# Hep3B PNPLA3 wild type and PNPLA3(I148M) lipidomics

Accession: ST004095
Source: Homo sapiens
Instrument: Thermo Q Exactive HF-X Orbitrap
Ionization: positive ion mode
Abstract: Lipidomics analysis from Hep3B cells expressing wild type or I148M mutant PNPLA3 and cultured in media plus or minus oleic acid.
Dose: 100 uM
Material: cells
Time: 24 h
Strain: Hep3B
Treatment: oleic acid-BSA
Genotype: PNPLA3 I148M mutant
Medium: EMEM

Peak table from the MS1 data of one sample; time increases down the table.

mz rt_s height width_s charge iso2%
1514.1130 868 1.1e6 6 1 -
830.6473 868 8.9e5 5 - -
1583.1720 868 8.6e5 18 - -
214.3661 869 2.0e6 18 - -
1556.1592 869 1.6e6 10 - -
1557.2369 869 1.1e6 5 - -
1611.2100 869 1.0e6 11 - -
748.5351 869 8.8e5 4 - -
818.5906 870 3.4e6 28 - -
1568.1606 870 1.7e6 6 1 53
789.0149 870 1.1e6 9 - -
1354.8931 870 3.6e6 7 1 41
659.5964 870 1.4e6 10 1 -
681.5807 870 1.2e6 7 - -
790.5347 870 1.1e6 7 - -
1337.8655 871 7.0e6 6 1 38
844.6065 871 5.5e6 24 1 17
1359.8469 871 2.4e6 7 1 32
778.5746 871 1.9e6 7 1 -
1610.2085 871 1.7e6 6 - -
1172.7642 873 9.7e5 6 - -
1598.2037 873 9.4e5 10 - -
790.7064 873 7.2e5 11 - -
782.6181 873 6.4e5 7 - -
744.5878 873 6.3e5 10 - -
788.2114 874 1.3e6 19 - -
828.5744 874 1.1e6 15 - -
811.0986 874 9.5e5 10 - -
716.5529 874 6.4e5 42 - -
848.6154 875 3.8e6 8 1 23
832.6540 875 2.5e6 20 - -
584.4728 875 1.3e6 312 - -
854.5909 875 6.8e5 8 - -
878.5862 876 1.4e6 17 - -
800.1071 876 1.0e6 14 - -
1173.7672 876 9.2e5 4 - -
820.5915 876 8.9e5 12 - -
703.5734 876 6.0e5 37 - -
813.1155 877 9.3e5 12 - -
872.5665 877 8.5e5 21 - -
718.5380 877 7.0e5 26 - -
744.5539 877 7.0e5 77 - -
565.5662 878 5.4e6 20 1 -
815.6718 878 1.6e6 4 - -
762.6408 878 8.1e5 4 1 -
859.2501 878 7.2e5 10 - -
646.6114 879 6.4e5 16 - -
736.5750 879 6.1e5 19 - -
890.6627 879 9.1e5 13 1 -
879.5877 879 8.0e5 8 - -
894.6204 879 6.7e5 13 1 -
807.6345 880 4.5e6 15 - -
782.6524 880 3.3e6 6 1 -
782.5664 880 2.3e6 33 1 -
795.1256 880 2.2e6 7 - -
804.6325 880 1.2e6 9 1 50
1120.7700 880 1.1e6 7 - -
946.5712 880 8.6e5 18 - -
645.5448 880 6.5e5 8 - -
764.6394 880 6.3e5 7 1 -
790.5555 881 9.4e5 17 - -
753.6120 881 9.0e5 37 1 -
214.3636 881 7.7e5 11 - -
788.4806 881 7.1e5 7 - -
655.5647 882 7.8e5 9 - -
1584.1908 882 6.7e5 8 1 -
662.5715 883 2.0e6 12 1 -
683.4998 883 6.5e5 9 - -
1311.8505 884 3.4e6 6 1 43
808.6340 884 2.1e6 13 - -
1328.8777 884 2.1e6 6 1 37
1333.8318 884 1.4e6 7 1 55
809.5864 884 8.7e5 33 - -
688.5870 885 7.5e6 7 1 13
693.5430 885 3.3e6 6 1 11
712.5868 885 2.6e6 5 1 -
709.5170 885 1.6e6 6 1 -
671.5612 885 1.3e6 7 1 -
706.5373 885 9.8e5 21 - -
1481.1512 885 8.9e5 8 1 49
1124.7650 885 8.7e5 6 1 -
389.3047 885 6.7e5 7 - -
1455.1348 885 6.3e5 10 - -
717.5434 886 1.4e6 5 - -
667.5270 886 9.8e5 12 - -
339.2893 886 9.2e5 7 - -
733.5166 886 6.6e5 5 - -
988.7294 887 2.1e6 11 1 25
839.6343 887 1.8e6 21 - -
862.6288 887 1.0e6 16 - -
807.5941 887 6.4e5 8 - -
809.6418 887 5.8e5 15 - -
562.5560 888 8.0e5 10 - -
580.5660 888 6.3e5 9 1 -
568.5663 888 6.2e5 6 1 -
842.6538 889 1.4e6 24 - -
730.6604 889 8.3e5 19 - -
686.5724 890 4.2e6 6 1 -
691.5268 891 3.3e6 6 1 -
707.4986 891 1.7e6 6 1 -
227.0701 891 1.3e6 55 - -
341.3046 891 8.3e5 8 - -
271.1513 891 6.4e5 25 - -
745.6556 892 3.2e6 25 - -
729.6607 892 1.8e6 24 - -
725.6869 892 7.7e5 21 - -
776.6160 893 3.0e6 22 1 -
1175.8126 893 9.5e5 7 1 33
781.5830 893 6.2e5 6 - -
1028.9167 894 7.9e5 32 1 -
480.5136 894 6.0e5 10 - -
654.5788 895 7.1e5 8 - -
1156.7688 896 5.7e6 7 1 32
723.6014 896 4.0e6 22 1 14
630.6178 896 2.6e6 6 1 -
1116.7759 896 2.2e6 6 1 26
707.6049 896 1.8e6 23 1 -
831.6943 896 1.6e6 13 1 22
1005.8554 896 1.4e6 29 1 -
780.5904 896 8.4e5 7 - -
648.6279 896 7.2e5 7 1 -
614.5867 896 6.8e5 6 1 -
693.5426 897 7.3e6 6 1 15
709.5168 897 2.8e6 7 1 15
671.5606 897 2.0e6 7 1 -
746.6568 897 1.6e6 27 1 -
1027.9127 897 9.2e5 23 - -
734.6052 897 9.2e5 32 - -
632.5973 897 8.1e5 8 1 -
868.6061 897 6.6e5 14 1 28
1390.1126 898 7.8e5 4 1 -
761.6505 899 3.6e6 17 1 -
697.5763 900 5.3e6 6 1 -
741.6136 900 2.8e6 6 1 -
822.6358 900 2.6e6 16 1 17
415.3200 900 1.8e6 7 1 -
1416.1270 900 1.5e6 4 1 65
796.6656 900 1.3e6 7 1 -
735.5322 901 8.0e6 6 1 17
794.5667 901 1.1e6 8 1 -
631.5654 901 1.0e6 9 1 -
821.6506 902 1.7e6 11 - -
828.6914 902 1.5e6 7 - -
1484.9192 902 1.3e6 8 1 43
679.5682 902 8.1e5 6 - -
798.6365 902 7.0e5 16 - -
769.5967 902 6.2e5 5 - -
1314.0817 903 1.4e6 5 1 54
1354.8936 904 8.3e5 6 1 -
1337.8667 905 1.4e6 7 1 49
285.2420 905 5.8e5 6 - -
804.5899 906 8.4e6 7 1 18
1186.0178 906 7.7e6 6 1 33
591.4955 906 6.2e6 6 1 11
369.3513 906 1.1e6 21 1 -
1160.0018 906 1.1e6 5 1 -
848.6134 906 1.0e6 5 1 -
764.6402 906 9.2e5 14 - -
1201.9924 906 6.3e5 5 1 -
274.2737 907 2.6e6 61 - -
607.4695 907 1.6e6 5 1 -
902.8169 907 1.2e6 14 - -
829.6865 907 1.0e6 11 1 -
765.6430 907 7.4e5 11 - -
551.5030 907 5.9e6 5 1 9
1181.0625 907 4.4e6 5 1 33
1281.8403 907 2.9e6 6 1 33
825.6182 907 2.7e6 6 - -
1150.7831 907 1.9e6 6 1 47
679.4811 907 1.5e6 7 - -
1228.0071 907 1.4e6 8 1 -
628.4991 907 1.1e6 295 - -
685.5011 907 8.8e5 14 1 -
776.5744 907 5.9e5 18 - -
604.5995 908 1.3e6 7 1 -
1090.7612 908 1.3e6 7 1 -
681.4831 908 1.1e6 7 - -
723.5104 908 9.4e5 16 1 -
595.5292 909 4.8e6 6 1 14
1125.7977 909 4.5e6 7 1 24
688.5865 909 3.7e6 7 1 12
1130.7535 909 1.9e6 7 1 35
663.4531 910 4.2e6 18 1 -
680.4807 911 1.8e6 19 - -
1254.0223 911 1.4e6 7 1 37
367.3205 911 1.2e6 10 - -
676.5873 911 8.4e5 7 1 -
571.4607 911 8.4e5 171 - -
689.5220 911 7.1e5 12 - -
265.2523 912 3.3e6 8 1 -
247.2418 912 1.4e6 6 - -
646.5383 912 1.1e6 5 - -
1282.0421 912 1.1e6 7 - -
214.3631 912 8.7e5 9 - -
638.2697 912 8.3e5 6 - -
986.8848 912 7.4e5 126 - -
1248.0929 912 6.6e5 5 - -
214.3658 913 1.4e6 9 - -
694.5973 913 1.1e6 8 1 -
218.2113 913 6.8e5 40 - -
705.4968 915 2.3e6 9 1 -
1280.0387 915 2.1e6 7 1 -
643.3155 915 1.5e6 6 - -
633.8790 915 1.5e6 8 - -
711.5136 915 1.3e6 8 1 -
704.5566 915 1.1e6 8 1 -
700.6067 915 1.0e6 38 - -
337.4695 915 8.2e5 8 - -
770.6499 915 7.9e5 11 - -
965.9114 915 7.5e5 7 - -
644.3289 915 7.4e5 7 - -
634.8722 915 6.0e5 4 - -
972.7338 916 7.6e6 5 1 20
646.5488 916 3.4e6 4 1 -
1283.1108 916 2.5e6 5 1 51
361.2734 916 2.0e6 4 1 -
287.2366 916 9.7e5 5 - -
630.6184 916 9.5e5 5 - -
627.5320 916 8.8e5 4 - -
954.7237 916 7.8e5 4 - -
269.2261 916 7.1e5 4 - -
703.6541 916 6.6e5 28 - -
798.5998 916 5.8e6 7 1 19
714.6019 916 1.9e6 6 - -
668.6167 916 1.1e6 53 - -
994.7150 916 6.7e5 4 - -
756.5890 916 5.9e5 14 - -
824.6148 917 7.2e6 6 1 15
683.5006 917 4.7e6 5 1 -
730.5739 917 4.3e6 7 1 -
1288.0640 917 3.9e6 5 1 36
846.6368 917 2.3e6 15 1 -
836.6152 917 2.2e6 8 1 -
537.5351 917 1.0e6 59 - -
311.2577 917 9.6e5 12 1 -
1206.7919 917 5.9e5 7 - -
552.5712 918 2.3e6 6 1 -
808.6655 918 1.3e6 7 1 30
806.6056 918 1.2e6 9 1 -
826.6786 919 3.7e6 6 1 14
352.2455 919 7.9e5 55 1 -
632.5981 919 6.1e5 7 1 -
646.6113 919 6.0e5 5 - -
688.5870 920 3.0e6 6 1 -
828.6469 920 2.4e6 20 1 16
825.6874 920 1.9e6 19 - -
988.7292 920 1.0e6 7 1 -
892.6792 920 6.1e5 13 - -
693.5429 921 2.6e6 5 1 -
709.5175 921 1.1e6 5 1 -
740.6182 921 8.2e5 6 1 21
822.5993 922 8.1e5 10 1 -
745.6560 924 5.0e6 22 1 -
776.6156 924 2.6e6 21 - -
749.6057 924 1.0e6 7 1 -
1028.9170 924 9.4e5 22 - -
760.6947 924 6.4e5 21 - -
744.6489 925 1.2e6 7 - -
730.6597 925 9.3e5 20 - -
795.6368 925 6.4e5 19 - -
866.6625 926 1.7e6 29 1 18
685.5169 926 1.6e6 10 1 18
802.6316 927 7.9e6 28 1 -
669.5425 927 5.2e6 8 1 11
664.5871 927 4.6e6 9 - -
946.7185 927 3.5e6 6 1 23
746.6055 927 1.5e6 30 1 -
1156.7689 927 8.6e5 6 1 36
1151.8136 927 8.2e5 6 1 63
1006.8598 927 7.6e5 67 - -
1134.7868 928 4.3e6 6 1 47
810.5990 928 2.5e6 17 1 -
798.6369 928 8.8e5 30 - -
796.6669 928 8.2e5 7 1 -
707.4911 928 6.2e5 23 - -
642.5792 929 8.0e6 7 1 10
602.5868 929 7.9e6 7 1 13
772.6199 929 2.7e6 25 - -
664.6352 929 2.5e6 7 - -
1325.8662 929 1.0e6 7 1 34
658.5532 929 8.7e5 7 1 -
1265.8459 930 1.7e6 6 1 32
656.5949 930 7.3e5 6 - -
634.6128 931 1.5e6 6 1 -
578.5870 932 4.8e6 6 1 10
892.6512 932 1.8e6 6 1 23
806.6060 932 1.2e6 9 1 -
600.5696 932 1.0e6 6 1 -
271.1514 933 9.3e5 23 - -
622.6270 933 6.0e5 5 1 -
594.5817 934 6.9e6 7 1 8
576.5712 934 6.4e6 7 1 -
616.5637 934 4.8e6 7 1 10
933.2697 934 1.9e6 8 1 79
1027.9121 934 1.1e6 22 - -
729.6601 935 2.1e6 23 - -
707.6057 935 1.7e6 24 - -
638.6186 935 1.4e6 7 1 -
631.5271 935 1.1e6 6 - -
632.5340 935 7.8e5 7 1 -
626.5717 935 7.5e5 7 1 -
648.4616 935 6.6e5 12 - -
647.4587 938 1.3e6 11 - -
1289.1327 938 1.0e6 5 1 -
664.5871 938 3.8e6 6 - -
874.6306 938 2.7e6 7 1 23
1316.1412 938 7.6e5 3 1 -
1148.8031 938 7.5e5 6 1 -
730.6864 938 7.4e5 11 1 -
1134.7856 938 6.5e5 4 - -
684.5687 939 4.1e6 6 1 11
686.6557 939 3.9e6 11 1 13
771.6376 939 1.5e6 6 - -
713.6650 939 1.3e6 6 1 -
1054.7067 939 1.2e6 6 1 -
650.6634 939 8.7e5 12 - -
1110.7860 939 7.5e5 4 1 -
704.6651 939 6.1e5 5 - -
1314.2011 940 6.9e6 4 1 36
669.6286 940 5.1e6 11 1 15
972.7338 940 3.2e6 6 1 28
822.6350 940 3.0e6 14 1 -
610.5913 940 2.2e6 5 - -
614.4833 940 1.9e6 397 - -
611.5950 940 1.5e6 5 1 -
1292.2202 940 1.4e6 4 1 -
812.6167 940 1.3e6 7 - -
652.6224 940 1.1e6 7 1 -
262.2528 940 6.6e5 6 - -
832.6618 941 8.4e6 7 1 20
848.6522 941 8.1e6 15 1 -
792.6704 941 8.0e6 6 1 17
902.8173 941 3.0e6 4 1 -
876.8008 941 2.0e6 4 1 -
821.6498 941 1.2e6 16 - -
808.5820 941 9.6e5 40 - -
1478.2690 941 9.2e5 4 1 -
729.6883 941 8.2e5 10 - -
753.6122 941 7.2e5 36 - -
870.6303 941 7.1e5 10 - -
1481.2732 942 2.1e6 5 1 55
795.6735 942 1.6e6 15 - -
1262.1717 942 7.7e5 6 1 -
782.5670 943 1.3e6 42 - -
214.3624 943 1.1e6 21 - -
426.3190 943 1.1e6 13 2 -
1645.3382 943 9.3e5 5 1 85
748.6208 944 6.8e6 19 1 15
806.9386 944 3.3e6 6 - -
820.5130 944 3.3e6 7 - -
807.9294 944 1.6e6 7 - -
821.5293 944 1.6e6 8 - -
813.5418 944 1.1e6 16 1 -
857.7202 944 1.1e6 13 - -
203.4230 944 8.7e5 13 - -
798.5974 944 6.3e5 13 - -
867.1539 944 6.0e5 8 - -
813.5930 945 4.0e6 13 1 -
836.1692 945 1.5e6 12 - -
1231.0099 945 6.8e5 5 2 -
774.6372 946 3.6e6 21 1 -
852.6416 946 3.1e6 11 1 -
1626.3632 946 2.6e6 9 1 58
649.6604 946 1.8e6 12 - -
903.6530 946 1.6e6 13 1 -
1648.3438 946 1.6e6 6 1 59
819.6934 946 1.4e6 13 1 -
203.4171 946 1.3e6 14 - -
916.6772 946 1.1e6 16 1 -
971.6399 946 9.7e5 12 1 -
1242.0066 946 9.1e5 8 2 -
796.6772 946 6.3e5 13 - -
783.5704 947 7.3e5 35 - -
836.6212 947 6.4e5 12 - -
203.6680 947 5.9e5 18 - -
939.8459 948 1.4e6 7 1 -
833.1593 948 1.3e6 12 - -
897.6349 948 1.1e6 13 1 -
633.5805 949 1.5e6 8 1 -
659.5963 949 1.5e6 10 1 -
822.5968 949 1.5e6 7 1 -
1613.2907 949 1.3e6 8 1 73
1587.2765 949 1.1e6 6 1 51
446.8324 949 7.6e5 5 2 -
1444.2037 949 7.0e5 11 1 -
796.5829 950 1.4e6 9 1 -
1471.2221 950 8.4e5 4 1 -
848.6145 951 2.8e6 6 1 -
690.6487 951 6.2e5 5 1 -
1122.7870 952 6.7e6 6 1 21
668.5919 952 2.6e6 6 - -
1139.8121 952 1.4e6 7 1 24
1355.8761 952 9.7e5 5 1 38
1455.2558 952 9.2e5 5 1 -
1144.7702 952 8.6e5 6 1 -
1262.1682 952 7.3e5 4 1 -
313.2733 952 6.0e5 7 - -
1104.7773 952 6.0e5 4 - -
664.5872 953 3.4e6 6 - -
669.5428 953 2.5e6 6 1 -
